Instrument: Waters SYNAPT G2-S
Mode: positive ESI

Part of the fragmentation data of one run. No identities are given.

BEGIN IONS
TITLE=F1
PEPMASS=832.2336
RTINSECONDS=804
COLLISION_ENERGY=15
129.103 50
147.068 29
221.085 38
266.997 25
281.045 37
281.052 73
282.051 40
341.020 24
355.069 100
355.079 26
356.068 31
400.982 23
790.165 27
821.854 23
END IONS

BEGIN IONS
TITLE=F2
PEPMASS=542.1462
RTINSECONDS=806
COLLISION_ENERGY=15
138.983 1
202.087 1
260.054 2
307.744 1
321.058 17
322.066 1
323.056 2
419.996 1
422.103 6
423.112 1
477.884 1
500.237 1
519.456 1
542.147 100
END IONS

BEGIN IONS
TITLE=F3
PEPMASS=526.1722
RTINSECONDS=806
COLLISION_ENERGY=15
143.030 2
143.034 4
244.080 2
245.063 3
305.084 100
306.089 9
307.090 3
347.094 9
364.123 1
365.105 9
366.107 2
406.132 13
467.136 6
526.173 50
END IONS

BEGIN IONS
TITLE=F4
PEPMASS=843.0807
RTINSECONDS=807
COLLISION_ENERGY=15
110.070 84
129.100 73
129.104 100
132.081 54
136.076 82
159.097 50
788.444 68
792.554 64
803.357 55
804.968 69
827.883 50
832.165 87
832.184 79
840.784 71
END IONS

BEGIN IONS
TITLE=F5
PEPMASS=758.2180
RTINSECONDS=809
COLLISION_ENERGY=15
129.103 40
147.067 41
207.035 27
221.085 45
267.001 25
281.045 45
281.054 100
282.052 49
283.048 19
303.161 24
326.966 46
341.019 86
711.289 23
720.874 19
END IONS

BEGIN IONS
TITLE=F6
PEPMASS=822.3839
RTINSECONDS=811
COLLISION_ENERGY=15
110.072 100
120.084 47
129.104 99
136.064 54
610.801 58
764.622 49
787.785 46
792.904 46
798.830 66
798.934 45
815.227 45
816.367 46
817.628 51
819.170 44
END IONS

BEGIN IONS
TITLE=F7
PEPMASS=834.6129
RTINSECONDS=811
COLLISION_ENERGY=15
110.072 94
120.082 52
129.103 100
136.078 58
221.085 45
355.070 97
627.095 58
678.997 42
706.394 51
720.814 49
754.230 68
755.887 45
823.607 48
832.395 56
END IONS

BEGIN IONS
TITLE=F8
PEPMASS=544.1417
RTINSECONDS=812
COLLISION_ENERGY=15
126.056 14
142.951 23
151.099 16
167.085 15
248.067 16
259.096 17
313.263 23
397.217 15
402.111 15
453.306 19
466.222 19
494.492 38
534.946 30
544.143 100
END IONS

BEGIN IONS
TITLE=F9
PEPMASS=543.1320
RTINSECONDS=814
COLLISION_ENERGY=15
104.008 22
124.912 21
125.937 23
126.908 22
132.862 18
145.109 46
148.873 34
164.176 22
175.172 20
202.027 19
231.817 23
296.995 24
321.057 25
543.140 100
END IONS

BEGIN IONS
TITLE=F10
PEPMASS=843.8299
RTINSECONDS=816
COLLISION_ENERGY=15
110.072 94
129.104 100
130.052 37
727.839 28
740.024 25
760.623 27
797.951 35
800.842 29
814.141 25
822.250 62
834.661 36
840.670 26
841.171 30
842.095 44
END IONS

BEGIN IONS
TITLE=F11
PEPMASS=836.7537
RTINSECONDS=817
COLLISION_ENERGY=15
110.073 88
118.896 50
129.102 84
377.072 61
392.063 50
753.882 69
762.433 100
782.309 63
811.444 60
816.382 80
817.022 59
817.892 83
821.583 49
829.202 79
END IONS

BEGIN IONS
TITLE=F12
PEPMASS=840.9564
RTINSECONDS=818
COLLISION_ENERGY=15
110.072 94
120.081 74
129.103 100
231.125 41
733.363 42
764.205 44
768.558 84
820.965 48
827.545 45
833.058 54
833.289 67
833.444 50
837.891 50
839.422 42
END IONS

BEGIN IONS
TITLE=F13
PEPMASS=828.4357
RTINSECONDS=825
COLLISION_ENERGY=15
110.068 36
110.073 88
129.102 100
130.052 30
235.118 33
355.067 25
738.830 24
766.899 29
803.970 33
806.501 29
818.634 32
821.213 33
825.448 48
825.644 31
END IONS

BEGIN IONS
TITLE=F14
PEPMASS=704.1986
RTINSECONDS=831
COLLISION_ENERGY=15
101.994 1
110.073 2
129.102 2
159.925 1
164.904 1
210.125 1
252.096 1
524.514 1
645.162 8
646.168 2
647.166 1
676.765 1
689.678 1
704.200 100
END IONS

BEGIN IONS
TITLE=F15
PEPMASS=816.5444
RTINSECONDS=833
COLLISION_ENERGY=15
110.072 86
129.102 100
130.049 60
136.063 31
693.944 51
711.022 31
740.362 34
756.121 40
773.155 36
776.239 40
785.739 64
790.887 34
801.822 31
804.380 33
END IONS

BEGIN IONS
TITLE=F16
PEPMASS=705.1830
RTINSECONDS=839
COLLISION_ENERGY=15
704.200 3
705.184 100
END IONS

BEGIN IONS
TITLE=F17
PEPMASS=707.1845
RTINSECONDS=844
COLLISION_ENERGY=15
705.180 1
707.185 100
END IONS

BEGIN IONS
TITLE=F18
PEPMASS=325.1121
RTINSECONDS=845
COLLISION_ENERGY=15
116.068 31
127.039 100
134.057 31
134.095 65
136.108 71
137.027 62
142.095 38
152.059 75
186.216 31
217.100 58
219.070 31
228.085 50
294.934 33
312.164 35
END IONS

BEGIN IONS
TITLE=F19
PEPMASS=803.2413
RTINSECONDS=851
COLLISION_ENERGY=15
110.073 95
129.104 100
136.076 42
212.109 40
240.138 38
720.596 42
725.412 62
736.740 47
747.026 38
755.592 47
766.644 41
787.437 52
793.703 45
799.512 57
END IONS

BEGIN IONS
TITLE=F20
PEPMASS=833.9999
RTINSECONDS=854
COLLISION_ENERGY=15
110.071 100
129.102 98
221.084 59
267.999 56
281.055 65
355.066 83
356.073 77
357.070 84
668.617 78
746.373 56
806.438 73
809.770 56
813.929 73
832.433 64
END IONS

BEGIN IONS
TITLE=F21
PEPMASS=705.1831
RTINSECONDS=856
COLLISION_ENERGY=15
704.201 2
705.183 100
END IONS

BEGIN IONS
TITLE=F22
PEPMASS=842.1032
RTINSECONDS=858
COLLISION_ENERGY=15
110.074 100
129.102 47
169.131 30
630.791 26
687.689 25
806.837 30
812.589 25
813.948 30
817.106 29
817.881 27
821.982 31
822.972 27
825.881 32
831.288 40
END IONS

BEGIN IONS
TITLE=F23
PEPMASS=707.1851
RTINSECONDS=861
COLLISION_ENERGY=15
110.072 5
122.886 4
125.156 3
129.102 4
163.902 4
182.822 3
193.107 3
209.094 3
276.061 4
416.971 4
466.967 3
689.199 3
707.177 75
707.191 100
END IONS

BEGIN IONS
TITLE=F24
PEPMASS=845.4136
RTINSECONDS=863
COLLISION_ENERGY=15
110.073 100
120.081 67
129.103 100
240.133 31
753.251 43
779.357 38
783.686 38
801.962 38
809.578 34
829.424 32
831.551 32
840.436 53
841.410 33
845.411 68
END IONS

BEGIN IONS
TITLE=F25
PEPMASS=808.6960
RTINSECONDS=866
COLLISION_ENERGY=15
110.073 100
129.102 38
136.077 65
294.154 25
663.327 26
689.211 56
708.484 26
757.419 26
766.738 26
769.876 31
781.701 27
788.768 25
792.910 38
796.555 60
END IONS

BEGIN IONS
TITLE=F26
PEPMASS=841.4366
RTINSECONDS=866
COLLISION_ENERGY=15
110.073 100
120.083 45
129.103 59
136.075 47
159.092 50
763.604 40
783.366 42
787.757 55
798.960 43
812.977 50
835.246 37
836.213 37
837.859 42
841.436 63
END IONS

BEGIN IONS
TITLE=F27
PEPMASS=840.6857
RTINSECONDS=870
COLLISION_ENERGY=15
110.071 54
129.103 100
136.077 31
155.081 35
794.409 28
800.448 29
805.850 34
818.150 47
828.625 30
832.667 29
832.924 33
833.153 36
833.172 28
835.419 45
END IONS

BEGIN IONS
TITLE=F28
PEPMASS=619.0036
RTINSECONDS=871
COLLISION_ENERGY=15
110.071 70
129.103 53
182.093 66
243.137 32
250.120 29
284.137 36
438.197 35
493.223 41
576.077 37
606.758 29
608.330 33
609.796 33
610.320 35
619.003 100
END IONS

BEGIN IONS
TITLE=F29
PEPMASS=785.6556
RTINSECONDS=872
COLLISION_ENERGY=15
110.073 100
129.105 100
136.062 60
136.076 94
169.135 62
183.150 71
237.137 56
325.147 52
556.275 54
562.319 62
583.913 59
714.380 89
753.971 98
765.614 55
END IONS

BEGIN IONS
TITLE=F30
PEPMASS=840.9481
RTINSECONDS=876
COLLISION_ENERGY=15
110.071 49
129.103 100
187.144 49
283.141 52
728.509 60
752.940 51
765.373 50
770.593 54
775.802 52
807.084 80
816.821 76
817.887 61
830.613 83
831.406 65
END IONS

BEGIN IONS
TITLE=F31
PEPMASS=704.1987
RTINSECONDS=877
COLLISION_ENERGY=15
100.969 1
106.927 1
110.071 1
124.985 1
129.101 1
238.226 1
483.110 27
484.111 5
484.121 2
485.104 2
485.118 2
584.155 7
585.161 2
704.199 100
END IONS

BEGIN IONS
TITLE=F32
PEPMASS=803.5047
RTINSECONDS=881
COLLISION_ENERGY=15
110.069 33
110.073 66
120.081 52
129.102 42
129.106 39
359.200 100
359.210 42
587.317 42
621.938 44
712.791 35
732.386 35
764.934 74
785.556 45
801.576 32
END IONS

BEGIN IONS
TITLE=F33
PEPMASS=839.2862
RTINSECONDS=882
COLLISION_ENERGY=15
110.072 88
120.083 45
132.966 39
137.055 40
202.225 55
262.870 62
754.538 63
801.632 38
806.285 78
817.797 100
821.949 44
825.296 38
829.958 68
836.044 66
END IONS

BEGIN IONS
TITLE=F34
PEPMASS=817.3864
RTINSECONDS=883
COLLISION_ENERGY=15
110.072 100
120.083 68
136.072 56
141.103 59
153.104 66
749.793 51
752.412 46
762.622 55
764.810 57
777.235 51
789.633 46
804.117 52
815.358 66
815.412 55
END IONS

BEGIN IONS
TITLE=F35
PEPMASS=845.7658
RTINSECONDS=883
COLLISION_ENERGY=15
110.072 68
129.102 100
698.631 49
763.790 48
775.950 45
777.667 53
795.628 39
796.151 54
809.353 37
811.163 40
830.159 39
830.833 47
831.288 43
835.297 81
END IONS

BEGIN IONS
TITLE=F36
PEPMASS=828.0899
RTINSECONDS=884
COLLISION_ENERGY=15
109.029 41
110.072 92
120.082 80
127.040 56
129.104 100
144.067 46
145.051 66
162.076 76
324.132 58
786.560 41
810.284 42
818.427 48
819.038 44
823.773 60
END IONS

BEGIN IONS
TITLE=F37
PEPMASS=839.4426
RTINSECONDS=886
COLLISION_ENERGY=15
110.073 66
120.082 52
129.102 42
231.045 41
365.352 64
749.878 44
798.112 40
798.821 42
806.301 46
806.833 43
808.694 46
816.525 50
835.848 100
839.441 43
END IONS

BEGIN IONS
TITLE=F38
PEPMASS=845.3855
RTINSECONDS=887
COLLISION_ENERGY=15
120.081 49
129.103 100
162.897 47
465.211 44
489.810 74
654.378 55
782.202 65
790.794 50
803.005 42
803.053 100
813.998 51
834.269 39
835.785 43
842.809 72
END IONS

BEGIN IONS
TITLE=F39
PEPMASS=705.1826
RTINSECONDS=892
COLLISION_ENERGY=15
110.073 6
120.082 3
126.060 2
129.102 4
205.096 2
207.109 2
318.959 2
493.926 2
579.013 2
633.501 2
636.041 4
654.634 2
674.359 2
705.183 100
END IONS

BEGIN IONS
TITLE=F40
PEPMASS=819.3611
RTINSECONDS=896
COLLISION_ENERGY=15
110.071 82
120.083 43
129.101 100
562.596 42
656.186 42
748.359 37
753.293 36
758.817 36
764.060 37
788.170 36
805.813 62
815.021 60
816.290 46
816.813 46
END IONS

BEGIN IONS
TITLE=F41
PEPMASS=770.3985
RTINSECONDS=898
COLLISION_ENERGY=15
101.951 44
104.974 52
107.076 49
117.944 50
129.103 100
136.838 43
291.313 41
298.953 51
324.944 58
482.199 47
626.463 45
760.433 42
762.535 66
770.394 76
END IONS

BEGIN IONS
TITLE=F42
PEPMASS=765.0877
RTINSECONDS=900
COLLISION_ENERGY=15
110.072 9
120.081 10
129.105 16
227.105 6
665.739 6
673.557 6
693.368 6
718.810 6
719.930 6
737.606 6
740.797 6
761.062 6
762.252 6
765.091 100
END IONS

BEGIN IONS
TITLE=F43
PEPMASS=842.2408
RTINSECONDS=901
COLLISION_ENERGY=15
110.072 47
129.103 100
562.329 32
666.738 48
731.558 35
764.787 75
769.931 36
784.405 60
798.833 54
806.872 45
826.773 61
828.092 37
839.735 44
842.238 34
END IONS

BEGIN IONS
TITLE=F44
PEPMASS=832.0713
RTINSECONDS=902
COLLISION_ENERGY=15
120.082 18
129.104 35
207.033 21
221.081 25
221.089 13
266.998 30
281.051 80
341.017 29
355.070 100
356.072 29
400.982 15
770.175 17
820.252 14
830.431 16
END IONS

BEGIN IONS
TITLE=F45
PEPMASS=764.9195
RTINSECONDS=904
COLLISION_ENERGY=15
120.081 35
129.102 73
226.118 40
454.518 33
699.211 52
712.059 35
718.982 39
725.083 52
746.083 36
747.812 41
752.697 33
755.274 46
759.346 44
764.930 100
END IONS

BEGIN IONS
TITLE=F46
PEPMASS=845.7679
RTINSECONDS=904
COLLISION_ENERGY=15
120.083 79
129.099 70
129.104 80
145.051 67
226.122 100
753.731 60
802.797 67
820.057 70
826.570 78
829.755 56
830.978 67
840.050 62
842.327 67
842.687 58
END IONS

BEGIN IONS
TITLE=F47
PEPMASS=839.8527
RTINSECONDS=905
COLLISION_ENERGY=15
129.102 42
129.106 56
712.323 42
726.949 56
734.405 39
753.148 45
775.359 46
781.381 37
788.019 38
797.435 39
798.428 100
816.487 46
822.934 42
825.425 39
END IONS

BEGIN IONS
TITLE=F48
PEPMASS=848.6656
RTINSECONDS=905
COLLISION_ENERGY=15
347.093 33
347.101 12
365.107 11
467.138 11
509.147 100
527.158 77
629.183 18
671.201 74
672.209 9
689.210 89
690.217 15
791.239 62
791.259 22
792.247 26
END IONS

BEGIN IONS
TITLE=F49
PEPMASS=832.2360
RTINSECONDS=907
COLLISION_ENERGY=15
147.066 18
207.035 16
221.085 52
267.000 22
281.051 80
282.053 11
341.022 12
355.069 100
356.067 16
357.069 19
415.037 12
823.329 10
828.685 13
830.334 11
END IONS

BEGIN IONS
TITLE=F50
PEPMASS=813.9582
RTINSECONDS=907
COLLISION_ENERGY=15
120.079 36
129.104 100
136.077 49
209.093 47
644.345 35
685.230 43
720.390 37
727.113 48
753.847 37
780.430 41
793.232 75
798.110 43
799.656 75
812.411 50
END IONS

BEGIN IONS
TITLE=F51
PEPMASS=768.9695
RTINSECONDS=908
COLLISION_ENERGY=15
120.081 33
129.102 100
136.077 58
641.616 31
656.198 38
699.618 41
714.055 42
714.186 32
714.499 33
743.012 30
743.024 35
756.804 42
762.041 34
767.450 36
END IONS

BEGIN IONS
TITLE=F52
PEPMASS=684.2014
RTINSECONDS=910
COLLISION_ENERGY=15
147.067 28
207.032 41
221.086 43
267.000 27
281.051 26
324.986 13
341.018 100
342.020 20
343.016 17
355.067 26
355.074 18
356.073 16
400.980 12
429.088 36
END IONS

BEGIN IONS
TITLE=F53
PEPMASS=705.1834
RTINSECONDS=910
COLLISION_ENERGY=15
120.081 3
129.104 5
234.162 3
370.687 2
485.116 2
630.363 3
646.498 2
654.621 2
662.353 3
666.983 3
667.092 3
701.577 3
702.237 5
705.183 100
END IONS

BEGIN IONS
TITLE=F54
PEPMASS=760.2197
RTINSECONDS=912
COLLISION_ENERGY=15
129.103 17
147.066 41
207.032 29
221.086 25
222.086 16
281.051 100
282.051 57
283.049 45
326.968 14
341.018 40
342.014 14
342.022 21
343.016 29
355.069 14
END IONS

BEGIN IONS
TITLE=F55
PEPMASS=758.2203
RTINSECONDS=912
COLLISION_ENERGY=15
147.065 25
147.069 10
207.033 22
221.085 26
267.000 11
281.051 100
282.050 29
326.966 22
341.018 49
342.018 16
355.070 15
415.036 15
429.089 15
503.105 12
END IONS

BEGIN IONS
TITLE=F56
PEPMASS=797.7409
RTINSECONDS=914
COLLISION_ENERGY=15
110.072 59
129.103 77
653.156 47
654.334 100
665.773 57
698.847 51
712.622 44
712.857 58
734.582 52
774.925 49
784.395 46
785.190 66
791.169 50
794.921 46
END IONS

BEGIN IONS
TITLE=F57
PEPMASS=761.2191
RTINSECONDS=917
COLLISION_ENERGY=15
147.065 48
207.032 37
209.030 21
221.086 43
222.088 22
223.083 26
281.051 100
282.053 67
283.049 84
341.018 28
343.015 55
343.023 22
417.032 18
761.227 19
END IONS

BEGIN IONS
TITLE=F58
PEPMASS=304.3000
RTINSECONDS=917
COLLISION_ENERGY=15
112.116 8
116.019 5
142.031 9
165.102 6
177.032 6
185.041 7
190.087 8
212.237 100
213.241 17
231.046 6
268.977 7
272.128 6
290.175 6
304.298 84
END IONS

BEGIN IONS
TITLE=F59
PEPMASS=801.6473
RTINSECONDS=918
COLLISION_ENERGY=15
129.103 93
199.129 36
381.183 31
600.815 79
650.573 31
674.745 56
682.355 34
743.906 67
759.822 33
765.901 36
789.162 32
800.043 51
801.641 100
801.658 91
END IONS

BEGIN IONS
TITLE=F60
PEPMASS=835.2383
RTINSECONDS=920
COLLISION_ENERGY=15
147.067 33
207.032 28
221.083 39
221.088 24
223.083 28
266.995 24
281.051 100
282.051 50
283.048 64
343.015 24
355.071 68
356.070 84
357.068 83
358.070 34
END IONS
